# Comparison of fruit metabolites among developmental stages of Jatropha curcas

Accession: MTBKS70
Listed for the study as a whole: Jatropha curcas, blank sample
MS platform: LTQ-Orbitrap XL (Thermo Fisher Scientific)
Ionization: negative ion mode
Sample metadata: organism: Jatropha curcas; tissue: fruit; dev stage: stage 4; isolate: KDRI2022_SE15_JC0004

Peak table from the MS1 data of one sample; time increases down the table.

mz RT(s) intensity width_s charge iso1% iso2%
800.745 331 2.2e5 7 - - -
632.823 331 2.1e5 7 - - -
716.784 331 1.9e5 7 - - -
884.706 331 1.7e5 7 - - -
826.656 331 1.2e5 7 - - -
886.111 331 9.9e4 7 - - -
718.188 331 8.3e4 7 - - -
620.749 331 7.3e4 7 - - -
128.962 333 2.1e5 7 - - -
1182.414 333 1.8e5 9 - - -
762.649 333 1.6e5 14 - - -
1144.454 333 1.6e5 17 - - -
846.611 333 1.6e5 9 - - -
128.963 333 1.0e5 12 - - -
212.924 333 1.0e5 15 - - -
1180.417 333 9.7e4 7 - - -
296.876 333 9.1e4 12 - - -
890.576 335 5.6e5 9 - - -
892.574 335 4.0e5 9 - - -
706.679 335 3.7e5 7 - - -
416.840 335 3.6e5 7 - - -
974.537 335 3.3e5 9 - - -
500.802 335 3.0e5 7 - - -
1058.498 335 2.9e5 7 - - -
976.536 335 2.8e5 9 - - -
1060.496 335 2.7e5 9 - - -
790.641 335 2.3e5 7 - - -
1142.455 335 1.4e5 16 - - -
792.640 335 1.4e5 7 - - -
470.770 336 7.1e5 9 - - -
606.703 336 6.8e5 7 - - -
518.773 336 6.5e5 9 - - -
182.929 336 6.1e5 7 - - -
386.809 336 6.1e5 9 - - -
724.652 336 5.4e5 9 - - -
602.735 336 4.7e5 9 - - -
332.879 336 4.5e5 7 - - -
684.698 336 4.5e5 9 - - -
310.897 336 4.2e5 7 - - -
776.623 336 4.0e5 7 - - -
640.690 336 3.8e5 9 - - -
248.918 336 3.6e5 7 - - -
302.848 336 3.4e5 7 - - -
556.729 336 3.3e5 7 - - -
226.936 336 2.7e5 7 - - -
472.768 336 2.6e5 9 - - -
686.696 336 2.5e5 7 - - -
164.957 336 2.1e5 7 - - -
388.807 336 1.5e5 7 - - -
588.728 336 1.2e5 7 - - -
706.659 338 4.1e5 7 - - -
540.734 340 6.4e5 7 - - -
622.698 340 6.2e5 9 - - -
338.824 340 4.5e5 7 - - -
624.695 340 4.3e5 7 - - -
708.657 340 3.7e5 7 - - -
792.617 340 3.2e5 5 - - -
698.628 340 3.2e5 5 - - -
254.863 340 2.9e5 7 - - -
788.605 340 2.6e5 7 - - -
714.672 340 2.5e5 9 - - -
696.633 340 2.4e5 9 - - -
392.843 340 1.8e5 7 - - -
458.771 340 1.8e5 5 - - -
476.804 340 1.3e5 7 - - -
626.693 340 1.2e5 7 - - -
294.866 342 5.5e5 7 - - -
192.863 342 4.3e5 5 - - -
530.706 342 3.8e5 7 - - -
380.826 342 3.5e5 5 - - -
342.870 342 3.4e5 5 - - -
422.817 342 2.5e5 9 - - -
174.947 342 2.4e5 7 - - -
444.728 342 2.3e5 5 - - -
628.692 342 1.5e5 7 - - -
308.882 342 1.3e5 9 - - -
300.900 343 4.5e5 7 - - -
442.731 343 3.9e5 7 - - -
170.902 343 3.8e5 12 - - -
496.750 343 2.1e5 9 - - -
516.663 343 1.9e5 7 - - -
494.752 345 6.6e5 5 - - -
238.850 345 6.1e5 7 - - -
312.783 345 5.6e5 7 - - -
310.785 345 5.5e5 7 - - -
364.895 345 5.4e5 5 - - -
362.898 345 5.3e5 5 - - -
184.831 345 3.1e5 7 - - -
131.046 345 1.4e5 7 - - -
112.896 345 1.1e5 9 - - -
166.916 345 8.7e4 7 - - -
172.899 345 7.5e4 17 - - -
418.913 347 7.1e5 7 - - -
470.934 347 7.0e5 7 - - -
342.984 347 6.0e5 9 1 11 37
292.869 347 5.6e5 7 - - -
856.694 347 4.1e5 5 - - -
472.932 347 3.2e5 5 - - -
350.965 347 2.5e5 9 - - -
395.096 347 1.8e5 5 - - -
420.911 347 1.4e5 7 - - -
217.037 347 1.2e5 14 - - -
638.748 347 1.0e5 7 - - -
476.052 347 1.0e5 14 - - -
510.796 347 7.8e4 9 - - -
134.926 347 7.6e4 7 - - -
608.773 349 6.7e5 7 - - -
259.981 349 5.9e5 7 - - -
524.953 349 5.4e5 10 - - -
736.724 349 4.8e5 7 - - -
387.932 349 3.1e5 7 - - -
200.965 349 3.0e5 12 - - -
864.675 349 3.0e5 7 - - -
144.954 349 2.2e5 12 - - -
312.093 349 1.9e5 7 - - -
515.883 349 1.8e5 7 - - -
738.722 349 1.8e5 7 - - -
610.771 349 1.8e5 7 - - -
456.867 349 1.7e5 7 - - -
128.942 349 1.7e5 9 - - -
643.834 349 1.5e5 7 - - -
359.846 349 1.4e5 9 - - -
584.818 349 1.3e5 7 - - -
386.973 349 1.3e5 10 - - -
256.936 349 9.8e4 12 - - -
388.848 349 8.1e4 7 - - -
352.962 349 7.6e4 9 - - -
352.872 350 5.7e5 10 - - -
222.025 350 4.9e5 9 - - -
570.817 350 4.4e5 7 - - -
132.946 350 3.5e5 10 - - -
578.799 350 3.2e5 7 - - -
259.022 350 2.3e5 10 - - -
698.769 350 2.2e5 7 - - -
230.007 350 1.8e5 9 - - -
482.820 350 1.7e5 9 - - -
328.916 350 1.7e5 9 - - -
188.944 350 1.4e5 9 - - -
244.023 350 1.3e5 7 - - -
224.911 350 1.2e5 7 - - -
616.755 350 1.2e5 7 - - -
485.909 350 1.0e5 7 - - -
318.971 350 9.5e4 10 - - -
372.994 350 9.3e4 7 - - -
330.892 350 9.3e4 10 - - -
197.022 350 9.2e4 15 - - -
134.943 350 8.4e4 10 - - -
572.815 350 8.0e4 7 - - -
235.057 352 7.1e5 7 - - -
322.897 352 5.3e5 7 - - -
438.097 352 4.2e5 12 1 20 -
445.083 352 3.9e5 7 - - -
450.848 352 3.9e5 7 - - -
134.993 352 3.7e5 12 - - -
202.941 352 2.8e5 10 - - -
284.941 352 2.5e5 7 - - -
181.038 352 2.4e5 9 - - -
276.960 352 2.4e5 9 - - -
349.017 352 2.2e5 9 - - -
412.892 352 1.9e5 7 - - -
488.804 352 1.4e5 7 - - -
343.051 352 1.4e5 7 - - -
253.056 352 1.2e5 29 - - -
200.980 352 1.1e5 9 - - -
254.939 352 1.1e5 12 - - -
447.098 352 1.1e5 8 - - -
607.135 352 1.0e5 9 - - -
592.883 352 1.0e5 9 - - -
703.383 352 9.8e4 10 1 42 -
483.038 352 8.5e4 7 - - -
476.968 352 8.3e4 7 - - -
360.853 352 7.3e4 7 - - -
299.025 354 5.4e5 8 - - -
145.062 354 5.1e5 12 - - -
307.007 354 5.0e5 7 - - -
194.946 354 4.7e5 9 - - -
565.047 354 4.1e5 10 1 15 -
464.932 354 3.7e5 7 - - -
231.895 354 3.1e5 15 - - -
400.005 354 2.8e5 7 - - -
527.955 354 2.7e5 5 - - -
487.033 354 2.2e5 5 - - -
341.036 354 1.2e5 7 - - -
919.314 354 1.2e5 9 - - -
384.079 354 1.2e5 14 - - -
517.140 354 1.1e5 10 - - -
308.957 354 1.0e5 14 - - -
378.991 354 7.4e4 9 - - -
419.067 355 4.0e5 7 - - -
371.083 355 3.9e5 10 1 13 -
404.983 355 3.5e5 5 - - -
323.002 355 2.6e5 8 - - -
243.038 355 2.2e5 8 - - -
133.014 355 2.0e5 16 - - -
367.064 355 1.3e5 8 - - -
402.125 355 1.3e5 6 - - -
446.079 355 1.1e5 13 - - -
865.296 355 8.4e4 26 - - -
479.125 355 7.2e4 5 - - -
191.020 357 6.4e5 13 - - -
